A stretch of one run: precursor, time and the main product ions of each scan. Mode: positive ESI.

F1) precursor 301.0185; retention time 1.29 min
moz: [266.956,263.906,261.916,248.944,245.899,231.933,230.934,230.895,223.059,222.070,221.062,219.048,212.922,204.035,202.114,194.907,187.094,186.093,185.084,169.067,145.054,108.072,107.066]
rel: [9,10,10,19,5,5,17,5,13,6,57,6,15,11,6,5,11,100,43,6,6,27,9]

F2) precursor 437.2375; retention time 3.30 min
moz: [437.238,396.882,378.874,368.888,360.861,350.877,332.869,314.856,262.915,246.032,228.021,156.035]
rel: [100,10,20,16,6,5,5,4,5,12,8,5]

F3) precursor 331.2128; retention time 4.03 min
moz: [331.213,329.196,291.901,269.928]
rel: [100,17,6,10]

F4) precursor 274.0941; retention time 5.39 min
moz: [270.922,257.270,256.265,252.962,234.953,230.929,230.252,216.947,198.934,106.092,102.095,88.081]
rel: [9,11,41,21,100,12,10,22,12,19,11,17]

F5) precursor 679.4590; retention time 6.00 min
moz: [679.461,679.346]
rel: [100,3]

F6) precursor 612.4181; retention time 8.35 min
moz: [612.412]
rel: [100]

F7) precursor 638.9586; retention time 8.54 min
moz: [637.421,175.140,117.095,115.080]
rel: [85,56,100,55]

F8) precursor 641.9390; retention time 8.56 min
moz: [641.938,233.176,175.135]
rel: [100,8,8]

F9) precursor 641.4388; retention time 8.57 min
moz: [641.434,332.095,117.096]
rel: [100,5,6]

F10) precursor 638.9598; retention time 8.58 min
moz: [175.140,117.095]
rel: [100,57]

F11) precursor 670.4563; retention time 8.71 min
moz: [670.457,233.176,175.137,117.095]
rel: [100,6,6,8]

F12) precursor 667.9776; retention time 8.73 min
moz: [175.137,87.049]
rel: [100,81]

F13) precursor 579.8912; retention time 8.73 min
moz: [559.360,87.050]
rel: [40,100]

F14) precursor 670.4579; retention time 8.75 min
moz: [670.458,389.257,175.135,117.096]
rel: [100,4,7,8]

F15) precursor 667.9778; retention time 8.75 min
moz: [233.178,215.148,175.137,117.095]
rel: [34,32,100,45]

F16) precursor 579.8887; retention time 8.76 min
moz: [559.874,559.356,87.050]
rel: [28,45,100]

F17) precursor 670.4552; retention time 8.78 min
moz: [670.458,117.094]
rel: [100,10]

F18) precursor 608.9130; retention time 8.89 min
moz: [588.886,588.392,87.049]
rel: [23,21,100]

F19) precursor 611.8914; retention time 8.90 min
moz: [611.892,588.882,588.391,203.133,87.049]
rel: [100,8,13,6,26]

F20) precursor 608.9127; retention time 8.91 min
moz: [591.380,588.882,588.380,87.049]
rel: [11,19,24,100]

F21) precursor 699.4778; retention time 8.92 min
moz: [699.479,696.721,696.487,696.225,695.974,291.218,233.179,184.076,175.137,117.096]
rel: [100,4,3,7,3,3,4,5,6,7]

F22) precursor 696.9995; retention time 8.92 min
moz: [313.197,233.183,175.134,117.095]
rel: [47,51,64,100]

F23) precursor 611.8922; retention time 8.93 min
moz: [611.889,588.886,588.386,87.049]
rel: [100,7,14,31]

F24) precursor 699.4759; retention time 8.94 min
moz: [699.480,696.464,696.222,447.292,389.249,233.177,184.079,175.136,117.096,59.056]
rel: [100,3,5,3,3,7,8,7,7,4]

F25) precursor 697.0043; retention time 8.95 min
moz: [175.136,117.094]
rel: [45,100]

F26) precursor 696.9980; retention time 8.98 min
moz: [679.453,157.123,133.092,117.096,115.079]
rel: [24,22,24,100,21]

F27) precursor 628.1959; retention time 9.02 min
moz: [429.090,373.095,372.108,371.102,361.027,360.027,359.030,357.069,356.071,355.071,301.064,300.063,299.064,297.083,287.003,286.010,285.012,281.050,226.049,225.047,224.069,223.067,207.038,167.057,149.046,91.061,87.048,73.052]
rel: [6,6,9,17,7,7,26,15,25,100,13,16,64,5,5,14,42,13,6,32,11,51,6,8,5,6,6,9]

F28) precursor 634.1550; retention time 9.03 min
moz: [634.151,631.405,496.836,357.065,301.062,225.047,224.068,223.066,175.139,87.049]
rel: [100,15,10,18,9,10,13,14,11,35]

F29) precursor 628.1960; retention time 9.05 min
moz: [626.679,429.092,373.084,372.105,371.099,360.036,359.029,357.070,356.073,355.072,303.023,300.062,299.065,297.082,287.008,286.012,285.014,281.054,267.002,226.049,225.046,224.067,223.065,207.036,167.058,91.063,87.049,73.054]
rel: [8,11,10,8,24,11,36,25,32,100,8,12,63,11,9,17,41,12,12,7,43,14,43,6,10,9,9,8]

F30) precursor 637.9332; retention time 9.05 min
moz: [637.941,636.147,635.151,617.907,617.409,475.285,261.172,203.131,175.139,157.123,117.094,87.050]
rel: [13,38,100,17,28,11,12,15,14,12,14,63]

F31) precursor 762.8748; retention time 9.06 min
moz: [738.513,737.501,679.461,621.411,612.417,583.383,563.381,525.351,505.338,496.844,496.330,467.813,467.312,447.297,438.293,409.270,389.252,380.253,342.221,233.181,215.151,186.129,175.137,157.125,117.095,115.080,108.089,87.049]
rel: [43,56,58,44,34,28,29,33,81,25,61,27,74,61,49,54,40,28,30,26,43,60,70,48,100,66,29,39]

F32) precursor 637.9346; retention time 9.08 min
moz: [637.936,636.150,635.428,635.150,617.913,617.408,603.413,583.891,467.314,319.210,203.134,145.089,117.095,87.049]
rel: [13,52,9,84,10,30,10,9,10,12,21,10,17,100]

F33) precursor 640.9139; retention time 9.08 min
moz: [640.911,638.178,637.936,637.686,637.438,617.909,617.402,475.295,359.198,341.197,133.090,87.048]
rel: [100,4,4,6,5,4,6,4,4,5,3,15]

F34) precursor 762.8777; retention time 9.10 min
moz: [738.510,737.506,728.995,679.466,621.423,554.877,525.854,525.349,506.338,505.336,496.328,467.315,447.295,438.791,438.289,409.272,389.254,380.247,313.202,233.177,186.128,175.138,157.127,157.106,117.095,115.079,99.085,87.048]
rel: [34,62,30,44,51,27,26,26,24,41,51,79,65,23,47,62,62,51,25,57,52,48,31,34,100,36,38,34]

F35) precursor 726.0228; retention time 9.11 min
moz: [233.179,175.135,117.096,115.082,87.051]
rel: [30,47,100,17,18]

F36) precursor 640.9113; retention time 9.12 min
moz: [640.913,638.430,637.938,637.686,617.404,475.304,356.102,87.050]
rel: [100,6,6,12,7,4,4,21]

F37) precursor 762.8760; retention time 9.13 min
moz: [738.506,737.502,680.466,679.462,621.422,563.375,554.871,525.354,505.330,496.332,467.811,467.312,447.294,438.291,409.766,409.268,389.254,380.249,371.246,351.226,331.210,233.180,215.148,186.126,175.137,157.124,117.096,108.090]
rel: [33,54,35,57,55,31,31,48,52,55,41,78,100,60,26,60,52,35,44,34,31,47,36,35,71,31,84,40]

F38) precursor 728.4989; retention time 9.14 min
moz: [728.501,313.194,233.179,175.139,157.106,117.094]
rel: [100,3,7,11,5,15]

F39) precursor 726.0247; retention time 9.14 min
moz: [175.139,117.095,99.085]
rel: [50,100,25]

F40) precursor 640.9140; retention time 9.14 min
moz: [640.914,638.175,637.930,637.685,637.411,617.914,617.416,591.372,460.819,203.130,87.050]
rel: [100,13,12,7,5,6,16,5,6,6,23]

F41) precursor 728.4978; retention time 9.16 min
moz: [728.502,621.419,550.777,447.300,354.080,186.128,175.137,157.127,133.090,117.095]
rel: [100,5,3,3,3,4,6,3,3,12]

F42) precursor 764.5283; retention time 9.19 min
moz: [764.527,737.510,679.461,621.420,583.391,563.377,554.877,554.372,525.853,525.350,505.338,496.830,496.334,467.814,467.308,447.293,438.288,409.769,409.272,389.251,380.755,380.250,313.200,186.127,175.138,157.127,117.095,115.079]
rel: [100,19,15,17,10,13,13,13,11,18,11,11,11,12,21,28,16,11,18,12,10,15,10,14,26,12,18,9]

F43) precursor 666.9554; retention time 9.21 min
moz: [663.954,663.698,663.455,646.928,646.429,533.330,475.285,233.180,203.132,175.140,117.097,87.050]
rel: [9,8,9,17,8,9,8,11,17,15,25,100]

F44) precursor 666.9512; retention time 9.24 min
moz: [646.930,646.436,429.279,389.253,359.203,341.195,233.178,203.130,184.890,145.089,117.095,99.087,87.049]
rel: [25,14,7,7,11,11,7,17,7,8,16,7,100]

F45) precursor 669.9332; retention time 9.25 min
moz: [669.932,649.420,646.938,646.430,627.419,496.319,468.318,417.247,341.197,261.173,203.130,175.138,117.094,108.092,87.049]
rel: [100,3,5,11,4,4,3,5,9,3,5,4,5,3,34]

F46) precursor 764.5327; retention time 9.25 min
moz: [764.531,737.501,679.455,621.423,583.900,563.378,554.878,554.376,525.858,525.354,506.335,505.334,496.831,496.333,467.813,467.312,447.293,438.792,438.287,409.771,409.268,389.253,380.746,380.251,233.180,175.138,157.110,117.096]
rel: [100,17,16,16,7,11,9,10,7,17,8,18,11,13,10,13,14,12,14,8,12,8,8,13,10,13,7,19]

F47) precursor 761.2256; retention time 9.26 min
moz: [759.030,758.523,758.023,757.523,737.503,679.457,621.416,612.426,563.379,554.374,525.851,525.356,505.334,496.831,496.333,467.813,467.314,447.293,438.291,409.269,389.257,380.245,351.229,186.128,175.136,157.107,117.095,99.085]
rel: [21,61,100,81,25,23,28,16,23,25,22,26,25,19,45,26,42,33,32,32,24,22,15,14,31,21,45,21]

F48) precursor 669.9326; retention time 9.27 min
moz: [669.933,666.446,646.924,646.443,562.884,533.337,417.248,409.274,341.199,203.132,117.095,115.080,87.050]
rel: [100,4,6,5,4,5,3,4,3,8,3,4,27]

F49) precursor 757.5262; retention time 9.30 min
moz: [757.519,737.497,679.466,622.421,621.422,583.395,563.375,554.372,525.349,505.333,496.335,467.815,467.313,447.294,438.792,438.288,409.764,409.272,389.254,380.249,233.177,186.130,175.137,157.107,117.095,115.079,108.091,99.085]
rel: [100,19,17,8,16,13,20,11,11,16,19,9,15,17,11,21,8,15,20,11,18,14,29,11,26,12,10,8]

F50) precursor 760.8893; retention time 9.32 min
moz: [759.025,758.526,758.026,757.522,737.504,679.457,612.413,583.396,563.376,525.858,525.353,505.335,496.333,467.814,467.311,447.295,438.794,438.291,409.769,409.267,389.254,380.248,233.177,186.129,175.137,117.096,115.079,99.086]
rel: [20,53,100,98,27,21,15,15,27,14,20,17,30,14,36,22,15,23,12,26,21,20,19,12,28,30,16,13]

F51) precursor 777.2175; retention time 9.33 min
moz: [679.458,665.445,612.920,607.406,563.373,525.359,518.349,496.329,489.828,489.313,467.312,460.307,447.290,438.293,433.285,431.281,409.266,313.203,291.218,233.177,179.122,175.137,157.106,117.095,115.080,108.092,99.085,87.049]
rel: [28,30,29,25,31,42,27,55,34,31,36,43,32,61,47,32,40,32,25,50,34,100,53,41,38,29,51,29]

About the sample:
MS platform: impact
Sample: method: LC-MS C18 positive ESI, maXis Impact; run type: blank
Keywords: Chagas, fecal, Trypanosoma cruzi
